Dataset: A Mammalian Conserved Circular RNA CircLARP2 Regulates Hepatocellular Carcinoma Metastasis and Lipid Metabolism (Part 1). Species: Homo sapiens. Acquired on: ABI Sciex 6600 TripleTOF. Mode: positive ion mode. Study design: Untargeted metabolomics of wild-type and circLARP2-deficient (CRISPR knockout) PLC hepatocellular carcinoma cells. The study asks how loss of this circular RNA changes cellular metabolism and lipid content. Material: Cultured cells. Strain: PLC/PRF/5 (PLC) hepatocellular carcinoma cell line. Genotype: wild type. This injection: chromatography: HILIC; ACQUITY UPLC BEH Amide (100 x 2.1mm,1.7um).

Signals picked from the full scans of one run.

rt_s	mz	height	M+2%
672	1584.2269	3.0e6	-
673	1546.2216	2.0e7	-
673	585.5232	6.4e6	-
673	806.5667	5.6e6	-
673	825.6132	3.7e6	-
674	756.5530	9.5e6	-
674	1506.1802	9.1e6	66
674	1472.1383	9.0e6	37
674	1498.1507	6.7e6	-
674	594.5799	5.2e6	-
675	363.2884	3.4e6	-
676	1524.1628	1.1e7	-
676	1526.1736	4.1e6	-
677	658.5407	4.7e6	-
677	790.5707	4.6e6	-
677	784.5601	4.4e6	-
677	784.6181	1.4e7	-
678	1542.2177	1.7e7	-
678	1525.1739	9.6e6	-
678	783.5713	5.1e6	-
678	1550.1830	4.8e6	-
678	638.5587	4.4e6	-
678	1107.7576	3.6e6	-
678	709.5139	2.8e6	-
679	534.5238	1.4e7	-
679	552.5340	4.3e6	-
679	602.5846	3.3e6	-
679	821.5850	3.0e6	-
680	516.5129	3.9e6	-
680	641.5504	2.0e6	-
680	637.5549	7.9e6	-
680	756.5877	7.3e6	-
680	1568.2321	7.2e6	52
680	1106.7557	6.6e6	-
680	835.6375	4.8e6	-
680	1551.1874	3.4e6	-
680	1522.2288	3.1e6	-
680	264.2678	2.7e6	-
681	1544.2317	1.7e7	-
681	540.5342	1.3e7	-
681	792.5858	8.2e6	-
681	684.5541	4.9e6	-
682	804.5894	2.1e7	19
682	832.6202	1.3e7	-
682	818.6016	8.2e6	-
682	820.5826	6.4e6	-
682	1504.1933	5.1e6	-
682	1478.1829	5.1e6	53
682	1080.7401	4.8e6	-
682	1572.2299	2.9e6	-
683	653.5486	1.1e7	-
683	810.6347	8.8e6	-
683	706.5368	4.4e6	-
683	708.5087	3.4e6	-
683	844.6188	3.2e6	-
683	1530.1962	2.0e6	-
684	792.5507	2.7e6	-
684	1422.1225	2.5e6	-
684	279.2312	1.8e6	-
686	724.5235	3.0e7	-
686	677.5294	2.8e7	-
686	782.6040	2.7e7	-
686	313.2730	1.6e7	-
686	1132.7702	1.3e7	23
686	1448.1416	1.3e7	-
686	1474.1567	1.2e7	-
686	535.5078	8.4e6	-
686	1450.1464	6.5e6	-
686	1378.0624	6.2e6	70
686	1154.7534	5.1e6	-
686	436.2812	4.9e6	-
686	847.6870	4.9e6	-
686	1496.1054	4.2e6	-
686	834.5959	4.2e6	-
686	628.6010	4.1e6	-
686	1114.7588	3.9e6	-
686	1476.1597	3.8e6	-
686	811.6365	3.7e6	-
686	1559.2142	3.3e6	-
686	1584.2271	2.0e6	-
686	274.2734	1.9e6	-
686	1503.1473	1.8e6	-
686	269.2103	2.4e6	-
686	1502.1626	1.8e6	-
688	1472.1045	1.2e7	-
688	1449.1436	9.8e6	-
688	1514.1504	6.6e6	-
688	740.4931	2.8e6	-
688	282.2785	2.7e6	-
689	1434.0880	2.4e7	43
689	1475.1601	7.9e6	-
689	1426.0572	5.0e6	-
689	808.5814	3.8e6	-
689	1446.0966	3.1e6	-
689	841.6401	3.0e6	-
689	1522.1218	2.0e6	-
689	611.5385	2.9e7	-
689	575.4296	2.3e7	12
689	462.2969	2.2e7	-
689	617.5491	1.7e7	10
689	891.6649	1.6e7	-
689	808.6202	1.4e7	-
689	361.2728	9.5e6	-
689	836.6490	9.5e6	-
689	620.4868	6.3e6	-
689	762.6271	5.1e6	-
689	438.2971	4.8e6	-
689	803.6622	4.1e6	-
689	1498.1376	3.5e6	-
689	464.3130	2.2e6	-
689	785.5857	2.0e6	-
690	266.2837	1.8e7	-
690	392.2916	1.8e7	-
690	790.5721	9.4e6	-
690	308.2939	8.8e6	-
690	292.2991	5.4e6	-
690	716.5568	5.2e6	-
690	684.5315	4.2e6	-
690	365.1951	3.1e6	-
690	265.2521	1.9e6	-
690	1460.1058	8.9e6	-
690	1504.1058	4.7e6	-
690	279.2676	3.5e6	-
690	1488.1357	2.9e6	-
690	480.3077	2.1e6	-
691	736.6104	2.9e7	-
691	1480.1077	2.5e7	47
691	612.5422	1.6e7	-
691	914.6613	6.2e6	-
691	484.2814	5.7e6	-
691	294.3149	5.5e6	-
691	1530.1243	3.8e6	-
691	1510.1246	2.9e6	-
691	362.2761	2.8e6	-
691	1523.1384	2.3e6	-
691	311.2571	2.6e6	-
692	890.6609	2.6e7	-
692	390.2758	1.9e7	-
692	751.5481	1.3e7	-
692	637.5544	1.0e7	-
692	740.5566	7.3e6	-
692	1506.1152	6.6e6	35
692	387.2884	4.0e6	-
692	641.5490	2.9e6	-
692	809.5864	2.2e6	-
693	834.6357	2.1e7	-
693	782.5671	1.1e7	-
693	750.5381	9.8e6	-
693	737.6135	6.2e6	-
693	1464.1352	6.1e6	-
693	1458.1126	5.6e6	-
693	774.5409	5.1e6	-
693	791.5759	5.1e6	-
693	537.5234	3.5e6	-
693	1501.1719	2.2e6	-
694	678.5428	5.7e6	-
695	1490.1501	1.5e7	47
695	1540.1672	7.5e6	-
695	767.5757	4.0e6	-
695	756.5854	3.9e6	-
695	741.5614	3.2e6	-
695	1455.9107	3.1e6	-
695	800.5533	2.8e6	-
695	269.2106	2.2e6	-
695	1516.1668	1.5e7	57
695	784.5810	1.2e7	-
695	1534.2142	8.0e6	-
695	944.7006	6.8e6	-
695	1524.1958	4.1e6	-
695	1567.1838	3.5e6	-
696	807.6350	1.0e7	-
696	1560.2262	7.1e6	-
696	926.6905	4.5e6	-
696	1558.2003	3.8e6	-
696	1562.2286	2.9e6	-
697	563.5346	1.4e7	-
697	690.5656	1.1e7	-
697	852.6428	6.9e6	-
697	602.5855	5.4e6	-
697	1454.9082	4.2e6	-
697	1550.2087	2.5e7	42
697	662.5341	1.1e7	-
697	918.6863	6.7e6	-
697	645.5089	5.8e6	-
697	781.6205	5.2e6	-
697	576.5697	4.6e6	-
697	1566.1828	4.1e6	-
697	1494.1765	2.1e6	-
698	1573.2581	1.7e7	47
698	1546.2123	1.3e7	-
698	1561.2297	8.1e6	-
698	1584.2212	5.8e6	99
698	1542.1790	5.2e6	-
698	827.5717	3.7e6	-
698	1610.2361	3.5e6	-
698	1539.1500	2.2e6	-
699	716.5832	8.6e6	-
699	659.5958	8.2e6	-
700	1599.1963	5.0e6	-
700	1493.1674	3.9e6	-
700	688.5476	8.7e6	-
700	671.5227	3.5e6	-
701	1630.2609	6.9e6	-
701	916.6791	6.5e6	-
701	817.6809	3.5e6	-
702	1598.2086	5.7e6	-
702	1612.2432	3.0e6	-
703	1587.2393	4.5e6	-
703	1624.2207	3.6e6	-
704	1605.2492	2.0e7	-
704	970.7185	7.1e6	-
704	690.5413	4.8e6	-
704	866.6529	4.5e6	-
704	1572.2238	4.4e6	-
704	1588.2204	4.1e6	-
704	613.5551	2.8e6	-
704	1628.2546	1.3e7	-
704	736.6090	9.8e6	-
704	846.5997	5.7e6	-
704	655.5634	5.0e6	-
704	1522.2114	4.7e6	-
704	1614.2384	4.6e6	-
704	628.6000	4.0e6	-
704	1575.2424	3.9e6	-
704	691.5419	3.8e6	-
705	1599.2811	2.4e7	50
705	820.5828	7.0e6	-
705	1584.1948	4.4e6	-
706	1626.2962	6.5e6	-
706	575.5016	6.1e6	-
706	1558.1776	6.1e6	-
706	610.5384	3.4e6	-
706	852.6448	3.3e6	-
706	311.2571	3.0e6	-
707	838.6279	2.0e7	-
707	823.6394	1.9e7	-
707	796.5825	1.6e7	-
707	524.5394	8.7e6	-
707	1625.2908	3.9e6	-
707	944.6986	2.5e6	-
708	740.5568	8.2e6	-
708	792.5514	8.0e6	-
708	688.5483	3.8e6	-
708	827.5725	3.8e6	-
708	684.2008	2.5e6	-
709	845.6119	3.1e6	-
709	1504.1634	2.1e6	-
709	1592.1978	1.8e6	-
710	807.6345	1.7e7	-
710	251.1999	2.2e6	-
711	890.6624	7.9e6	24
711	767.5755	5.5e6	-
711	616.6016	5.3e6	-
711	1102.7589	4.0e6	-
711	992.6997	2.6e6	-
711	438.4659	2.2e6	-
711	753.5613	2.0e6	-
711	663.5699	1.8e6	-
711	1532.1868	1.8e6	-
712	784.6191	3.0e7	-
712	822.5973	1.1e7	-
712	1120.7701	9.0e6	29
712	826.5711	6.6e6	-
712	738.5386	4.1e6	-
712	681.5797	2.9e6	-
712	577.5176	2.5e6	-
712	780.5483	1.8e6	-
713	833.6494	2.5e7	17
713	804.5889	2.5e7	18
713	766.5720	9.5e6	-
713	820.6184	6.9e6	-
713	1142.7524	6.8e6	-
713	852.5852	5.5e6	-
713	758.5672	1.9e7	-
713	798.5967	4.0e6	-
713	878.6607	2.0e6	-
714	782.6019	1.5e7	-
714	810.6359	1.3e7	-
714	872.6514	1.2e7	-
714	792.5878	9.0e6	-
714	522.5964	8.4e6	-
714	617.5489	6.5e6	-
714	782.5649	6.0e6	-
714	750.5386	4.2e6	-
714	1152.7947	3.9e6	-
714	666.6373	2.5e6	-
714	1568.1881	2.2e6	-
715	264.2680	2.5e7	-
715	720.5518	1.9e7	13
715	862.6279	1.8e7	-
715	530.5285	1.6e7	-
715	868.6179	1.1e7	-
715	579.5335	9.5e6	-
715	836.6522	8.1e6	-
715	615.4949	7.4e6	-
715	844.6090	5.5e6	-
715	821.6210	4.6e6	-
715	853.5903	4.4e6	-
715	800.5549	4.2e6	-
715	282.2784	3.7e6	-
715	604.5055	3.4e6	-
715	518.5286	3.1e6	-
715	1174.7767	3.0e6	-
715	808.5804	3.0e6	-
715	337.2728	2.8e6	-
715	1181.0351	2.6e6	-
715	724.5240	2.0e6	-
715	1376.1394	2.0e6	-
715	1094.7533	1.8e6	-
716	1154.0748	9.6e6	32
716	742.5338	3.0e6	-
716	611.6067	1.9e6	-
717	637.5552	3.6e6	-
717	641.5101	3.6e6	-
718	818.5980	6.9e6	-
718	843.6550	6.6e6	-
718	690.5394	4.9e6	-
718	601.5179	3.1e6	-
718	636.5545	2.9e6	-
718	1630.9734	1.9e6	-
718	1582.1772	1.8e6	-
718	794.5649	4.5e6	-
718	613.5541	3.1e6	-
718	1466.1159	2.9e6	-
719	1524.1327	2.5e6	-
720	1514.1107	1.5e7	52
720	1534.1729	6.7e6	42
720	1501.1389	6.4e6	-
720	1560.1905	6.4e6	52
720	1494.9404	3.9e6	30
720	852.6464	3.3e6	-
720	1586.2099	3.3e6	69
720	1540.1272	3.3e6	-
720	1362.8572	3.2e6	-
720	1506.1476	2.2e6	-
720	1570.1822	2.1e6	-
720	806.6415	2.0e6	-
720	640.6220	3.7e6	-
720	1543.1812	2.7e6	92
720	269.2104	2.5e6	-
721	784.5216	3.8e6	-
721	1558.2315	2.5e6	-
721	341.3042	2.4e6	-
721	340.2918	2.1e6	-
721	338.3409	1.8e6	-
722	1518.1444	2.8e7	44
722	1359.8470	2.6e7	40
722	764.6366	1.6e7	14
722	782.6483	1.2e7	-
722	784.5825	1.2e7	-
722	1462.1186	1.0e7	51
722	602.5859	8.5e6	14
722	308.2940	8.5e6	-
722	1500.1357	7.1e6	-
722	630.6172	6.2e6	-
722	1134.7858	5.7e6	-
722	1548.1926	5.5e6	42
722	773.6526	4.9e6	-
722	1319.8540	4.3e6	-
722	826.6258	4.1e6	-
722	1116.7754	3.8e6	-
722	681.5803	3.6e6	-
722	310.3094	3.3e6	-
722	847.6851	3.0e6	-
722	1354.8911	2.8e6	42
722	898.6876	2.5e6	-
722	662.5335	2.2e6	-
722	853.6489	2.2e6	-
722	482.3231	2.0e6	-
722	837.6871	6.1e6	-
722	643.5652	2.8e6	-
722	1568.1637	2.8e6	-
723	732.5523	1.3e7	-
723	756.6328	7.8e6	17
723	576.5697	6.5e6	-
723	600.5703	5.8e6	-
723	655.5649	4.0e6	-
723	1542.1499	3.6e6	-
723	690.5666	2.5e6	-
723	1488.1329	2.3e6	-
724	822.5979	1.4e7	-
724	796.5825	1.4e7	-
724	738.6225	1.3e7	18
724	874.6660	1.2e7	-
724	890.6610	7.0e6	-
724	575.5366	6.3e6	-
724	688.5500	4.7e6	-
724	592.5650	3.3e6	-
724	703.5740	3.1e6	-
724	378.2756	2.7e6	-
724	779.6201	2.7e6	-
724	1526.1448	2.5e6	-
724	878.6605	2.3e6	-
724	392.2910	1.8e6	-
725	574.5547	1.1e7	-
725	618.5805	2.3e6	-
726	313.2728	6.2e6	-
726	537.5229	3.3e6	-
726	819.2860	1.9e6	-
726	262.2523	1.8e6	-
